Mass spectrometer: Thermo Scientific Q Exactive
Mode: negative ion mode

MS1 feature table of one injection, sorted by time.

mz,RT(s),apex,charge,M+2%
131.038,244,1.2e5,-,-
257.052,244,1.0e5,-,-
149.061,244,8.9e4,-,-
299.260,244,8.6e4,-,-
118.066,244,7.7e4,-,-
187.055,244,7.6e4,-,-
117.983,244,7.2e4,-,-
110.917,244,7.1e4,-,-
254.071,244,5.1e4,-,-
227.166,244,5.0e4,-,-
241.181,244,4.8e4,-,-
329.483,245,4.2e5,-,-
766.540,245,4.2e5,1,12
248.980,245,4.1e5,-,-
123.949,245,3.7e5,-,-
301.983,245,3.7e5,-,-
330.482,245,3.5e5,-,-
328.485,245,3.5e5,-,-
219.078,245,3.2e5,-,-
125.946,245,3.2e5,-,-
164.035,245,3.2e5,-,-
462.990,245,2.9e5,-,-
195.089,245,2.9e5,-,-
303.980,245,2.7e5,-,-
214.072,245,2.7e5,-,-
356.983,245,2.7e5,-,-
116.051,245,2.5e5,-,-
354.986,245,2.4e5,-,-
250.977,245,2.3e5,-,-
355.985,245,2.3e5,-,-
199.970,245,2.3e5,-,-
246.983,245,2.2e5,-,-
283.097,245,1.9e5,-,-
108.920,245,1.9e5,-,-
331.480,245,1.9e5,-,-
464.987,245,1.9e5,-,-
460.993,245,1.8e5,-,-
738.509,245,1.6e5,1,-
299.986,245,1.6e5,-,-
106.923,245,1.6e5,-,-
271.228,245,1.6e5,-,-
217.043,245,1.6e5,-,-
156.030,245,1.6e5,-,-
327.486,245,1.5e5,-,-
313.095,245,1.3e5,-,-
188.035,245,1.3e5,-,-
357.982,245,1.2e5,-,-
154.051,245,1.2e5,-,-
409.987,245,1.1e5,-,-
91.967,245,1.1e5,-,-
305.977,245,1.1e5,-,-
790.540,245,1.1e5,1,-
127.944,245,1.0e5,-,-
515.993,245,9.5e4,-,-
243.028,245,8.7e4,-,-
158.127,245,7.8e4,-,-
209.046,245,7.8e4,-,-
165.056,245,7.7e4,-,-
178.950,245,7.6e4,-,-
252.974,245,7.5e4,-,-
517.989,245,7.3e4,-,-
146.967,245,7.3e4,-,-
358.981,245,7.2e4,-,-
213.150,245,7.0e4,-,-
155.083,245,6.9e4,-,-
184.052,245,6.9e4,-,-
411.984,245,6.6e4,-,-
128.072,245,6.6e4,-,-
140.035,245,6.5e4,-,-
466.984,245,6.2e4,-,-
199.134,245,5.8e4,-,-
407.989,245,5.7e4,-,-
283.192,245,5.7e4,-,-
742.540,245,5.6e4,-,-
458.996,245,5.0e4,-,-
176.953,245,5.0e4,-,-
513.996,245,4.9e4,-,-
313.239,245,4.8e4,-,-
311.223,245,4.2e4,-,-
168.057,245,3.7e4,-,-
247.120,247,3.2e5,-,-
129.092,247,3.0e5,-,-
762.509,247,2.2e5,1,-
165.078,247,1.9e5,-,-
71.014,247,1.5e5,-,-
85.029,247,1.4e5,-,-
183.041,247,1.1e5,-,-
137.083,247,9.0e4,-,-
124.040,247,8.4e4,-,-
218.094,247,8.1e4,-,-
267.091,247,7.9e4,-,-
263.115,247,7.9e4,-,-
324.136,247,7.3e4,-,-
299.092,247,7.2e4,-,-
187.134,247,6.7e4,-,-
185.118,247,5.6e4,-,-
215.015,247,5.3e4,-,-
764.526,247,5.2e4,-,-
714.509,247,4.5e4,-,-
868.564,247,4.1e4,-,-
116.080,247,3.8e4,-,-
816.532,248,2.1e5,1,32
844.564,248,2.0e5,1,25
868.608,248,1.3e5,1,-
840.533,248,1.1e5,1,-
864.577,248,6.7e4,1,-
840.577,250,1.3e5,1,-
342.080,250,8.2e4,-,-
820.563,250,7.2e4,-,-
135.895,251,1.6e5,-,-
792.532,251,1.4e5,1,28
816.576,251,1.0e5,1,25
95.980,251,9.2e4,-,-
96.977,251,7.3e4,-,-
844.607,251,5.4e4,1,-
193.108,251,5.3e4,-,-
137.892,251,5.2e4,-,-
194.906,251,4.9e4,-,-
76.970,253,2.0e5,-,-
187.051,253,1.5e5,-,-
210.932,253,1.4e5,-,-
172.958,253,5.5e4,-,-
166.984,253,4.0e4,-,-
300.968,253,4.0e4,-,-
278.975,253,3.9e4,-,-
208.935,254,3.7e5,-,-
179.038,254,2.1e5,-,-
312.909,254,1.2e5,1,46
252.942,254,9.5e4,-,-
226.005,254,7.8e4,-,-
175.001,254,7.3e4,-,-
197.958,254,7.2e4,-,-
250.982,254,5.5e4,-,-
254.939,254,4.0e4,-,-
220.971,254,3.6e4,-,-
87.045,256,3.1e5,-,-
258.921,256,2.7e5,-,-
173.004,256,2.0e5,-,-
128.999,256,1.5e5,-,-
216.078,256,1.4e5,-,-
222.011,256,1.2e5,-,-
276.932,256,1.2e5,-,-
171.004,256,1.1e5,-,-
329.923,256,1.0e5,-,-
276.978,256,1.0e5,-,-
169.007,256,9.5e4,-,-
152.884,256,6.9e4,-,-
156.001,256,6.7e4,-,-
150.887,256,6.7e4,-,-
131.091,256,6.5e4,-,-
257.925,256,6.4e4,-,-
92.956,256,4.4e4,-,-
259.921,256,3.6e4,-,-
95.976,256,3.6e4,-,-
181.062,257,2.7e5,-,-
98.967,257,2.4e5,-,-
130.996,257,1.0e5,-,-
174.964,257,5.9e4,-,-
115.004,257,5.8e4,-,-
158.127,257,5.3e4,-,-
92.899,257,4.0e4,-,-
531.124,261,1.6e5,1,92
442.144,261,1.3e5,1,36
252.055,261,9.5e4,-,-
405.906,261,9.1e4,-,-
478.121,261,7.2e4,-,-
378.136,261,5.8e4,-,-
584.128,261,4.3e4,-,-
119.035,261,4.1e4,-,-
588.122,261,3.6e4,-,-
586.125,263,6.3e4,-,-
535.118,263,4.3e4,-,-
480.118,263,3.9e4,-,-
406.427,264,7.1e4,-,-
156.999,264,4.2e4,-,-
172.088,267,1.8e5,-,-
158.127,269,4.7e4,-,-
118.970,269,3.7e4,-,-
237.003,270,4.6e4,-,-
124.052,272,2.1e5,-,-
198.935,272,7.4e4,-,-
202.929,275,4.6e4,-,-
205.062,276,3.7e5,1,-
146.025,276,3.4e5,1,-
224.008,276,1.5e5,-,-
187.051,276,1.1e5,-,-
241.039,276,6.4e4,-,-
184.000,276,4.0e4,-,-
148.040,279,3.5e5,1,-
136.040,285,5.4e4,-,-
109.041,286,1.6e5,-,-
343.499,288,4.0e4,-,-
158.046,291,2.2e5,-,-
335.125,294,1.4e5,1,-
184.062,295,8.5e4,-,-
283.084,295,5.2e4,-,-
305.115,295,4.5e4,-,-
371.102,297,7.0e4,-,-
349.996,304,3.9e4,-,-
173.004,307,1.2e5,-,-
886.554,307,4.8e4,-,-
496.328,311,4.2e4,-,-
885.551,314,8.6e4,-,-
370.000,314,3.8e4,-,-
620.003,319,4.7e4,-,-
554.657,319,3.7e4,-,-
759.500,320,3.9e4,-,-
143.028,323,4.1e4,-,-
70.965,323,3.9e4,-,-
179.038,328,9.4e4,-,-
916.512,330,4.5e4,-,-
650.498,330,3.9e4,-,-
467.982,330,3.7e4,-,-
301.108,332,7.1e4,-,-
141.029,332,5.8e4,-,-
70.965,332,5.8e4,-,-
143.027,332,5.7e4,-,-
196.064,332,4.8e4,-,-
106.041,333,2.9e5,-,-
948.007,333,4.6e4,-,-
929.007,333,3.7e4,-,-
839.504,333,3.6e4,-,-
841.335,336,3.6e4,-,-
586.663,338,3.8e4,-,-
357.482,339,4.1e4,-,-
335.125,341,1.4e5,-,-
371.102,341,6.9e4,-,-
696.332,341,4.1e4,-,-
757.503,342,5.9e4,-,-
838.340,342,3.7e4,-,-
729.004,344,4.4e4,-,-
467.982,345,3.6e4,-,-
555.323,348,4.1e4,-,-
333.110,348,4.0e4,-,-
511.999,349,4.0e4,-,-
841.336,351,5.6e4,-,-
944.512,355,4.0e4,-,-
838.341,357,5.0e4,-,-
978.016,357,3.9e4,-,-
694.336,358,4.1e4,-,-
695.667,360,6.4e4,-,-
704.500,361,5.8e4,-,-
677.998,361,5.6e4,-,-
764.007,361,4.9e4,-,-
193.893,362,4.7e4,-,-
942.680,364,5.5e4,-,-
732.666,364,3.9e4,-,-
755.507,365,5.3e4,-,-
919.507,365,4.9e4,-,-
702.503,365,4.5e4,-,-
620.003,365,4.4e4,-,-
693.004,365,4.1e4,-,-
367.244,365,3.8e4,-,-
447.984,367,7.0e4,-,-
567.000,367,4.6e4,-,-
430.317,367,4.5e4,-,-
478.660,367,3.7e4,-,-
891.010,368,5.2e4,-,-
876.004,370,5.5e4,-,-
180.947,370,4.6e4,-,-
440.483,370,3.9e4,-,-
142.918,371,7.2e4,-,-
978.681,371,6.6e4,-,-
227.087,371,5.9e4,-,-
729.005,371,4.9e4,-,-
982.677,371,4.4e4,-,-
140.923,372,6.9e4,-,-
372.304,372,6.8e4,-,-
142.919,372,6.7e4,-,-
70.965,372,6.5e4,-,-
70.927,372,6.5e4,-,-
143.028,372,5.9e4,-,-
607.660,372,4.7e4,-,-
498.658,372,4.7e4,-,-
948.006,372,4.5e4,-,-
167.998,374,8.4e4,-,-
205.039,374,4.6e4,-,-
149.998,374,4.0e4,-,-
167.997,375,9.6e4,-,-
837.674,375,6.1e4,-,-
248.080,375,5.7e4,-,-
201.967,375,4.7e4,-,-
355.485,375,4.6e4,-,-
108.046,377,1.3e5,-,-
925.013,377,7.4e4,-,-
748.335,377,3.8e4,-,-
733.995,378,4.8e4,-,-
799.343,378,4.5e4,-,-
943.514,380,7.4e4,-,-
593.501,380,6.6e4,-,-
162.020,380,4.2e4,-,-
169.007,380,3.6e4,-,-
661.996,381,6.8e4,-,-
161.047,381,6.0e4,-,-
185.082,381,4.1e4,-,-
120.046,381,3.7e4,-,-
499.323,382,5.9e4,-,-
483.320,384,6.4e4,-,-
819.673,384,6.0e4,-,-
749.002,384,5.6e4,-,-
704.499,384,5.2e4,-,-
820.339,384,4.8e4,-,-
732.998,384,3.9e4,-,-
870.679,387,7.5e4,-,-
728.672,387,7.5e4,-,-
805.333,387,4.4e4,-,-
293.176,388,1.3e5,-,-
498.658,388,5.8e4,-,-
758.502,388,5.7e4,-,-
326.188,388,4.1e4,-,-
892.008,390,7.2e4,-,-
747.670,390,6.4e4,-,-
942.680,390,6.2e4,-,-
121.053,390,5.8e4,-,-
218.934,390,5.7e4,-,-
946.676,390,4.8e4,-,-
931.261,390,4.7e4,-,-
89.942,390,4.3e4,-,-
118.041,391,3.2e5,-,-
215.071,391,9.3e4,-,-
675.669,391,9.0e4,-,-
187.039,391,6.8e4,-,-
170.071,391,5.4e4,-,-
323.011,391,5.3e4,-,-
183.061,393,2.9e5,-,-
154.062,393,1.3e5,-,-
179.094,393,6.6e4,-,-
904.759,393,4.3e4,-,-
137.083,394,1.1e5,-,-
221.042,394,8.6e4,-,-
607.660,394,6.3e4,-,-
821.669,394,6.0e4,-,-
916.512,394,4.5e4,-,-
165.078,395,2.8e5,-,-
676.001,395,6.1e4,-,-
219.141,395,6.0e4,-,-
787.667,395,4.6e4,-,-
819.007,397,8.8e4,-,-
696.998,397,6.1e4,-,-
534.991,397,5.8e4,-,-
118.030,397,4.0e4,-,-
447.985,398,9.6e4,-,-
781.675,398,9.6e4,-,-
623.332,398,7.0e4,-,-
893.005,398,5.9e4,-,-
440.482,398,5.8e4,-,-
784.671,398,4.4e4,-,-
393.278,400,1.1e5,-,-
919.507,400,6.3e4,-,-
251.115,400,5.7e4,-,-
891.507,400,4.6e4,-,-
389.291,400,3.9e4,-,-
799.343,401,7.2e4,-,-
821.004,401,6.8e4,-,-
947.009,401,5.8e4,-,-
329.153,401,3.7e4,-,-
589.992,403,5.9e4,-,-
553.657,403,4.2e4,-,-
644.327,405,5.3e4,-,-
549.997,407,1.0e5,-,-
89.043,407,5.5e4,-,-
946.509,407,5.1e4,-,-
357.482,408,6.9e4,-,-
606.329,410,1.2e5,-,-
623.330,410,5.3e4,-,-
495.662,410,5.1e4,-,-
179.035,410,5.1e4,-,-
678.332,411,1.1e5,-,-
221.053,411,4.6e4,-,-
818.341,413,7.2e4,-,-
496.328,414,1.4e5,-,-
835.508,414,8.1e4,-,-
728.673,414,6.6e4,-,-
428.986,415,1.9e5,-,-
241.031,415,1.7e5,-,-
768.002,415,1.5e5,-,-
787.666,415,1.2e5,-,-
942.016,415,1.1e5,-,-
252.055,415,1.1e5,-,-
893.007,415,1.0e5,-,-
675.003,415,1.0e5,-,-
695.001,415,9.6e4,-,-
430.317,415,8.5e4,-,-
171.056,415,6.3e4,-,-
693.337,417,4.0e5,1,-
837.009,417,3.3e5,3,-
434.491,417,3.3e5,-,-
640.999,417,2.3e5,-,-
783.673,417,2.2e5,-,-
426.323,417,2.1e5,-,-
946.010,417,1.7e5,-,-
587.329,417,1.5e5,-,-
409.321,417,1.5e5,-,-
786.336,417,1.3e5,-,-
519.320,417,1.2e5,-,-
927.675,417,1.1e5,-,-
799.343,417,9.2e4,-,-
918.509,417,9.1e4,-,-
390.988,417,8.7e4,-,-
392.985,417,8.1e4,-,-
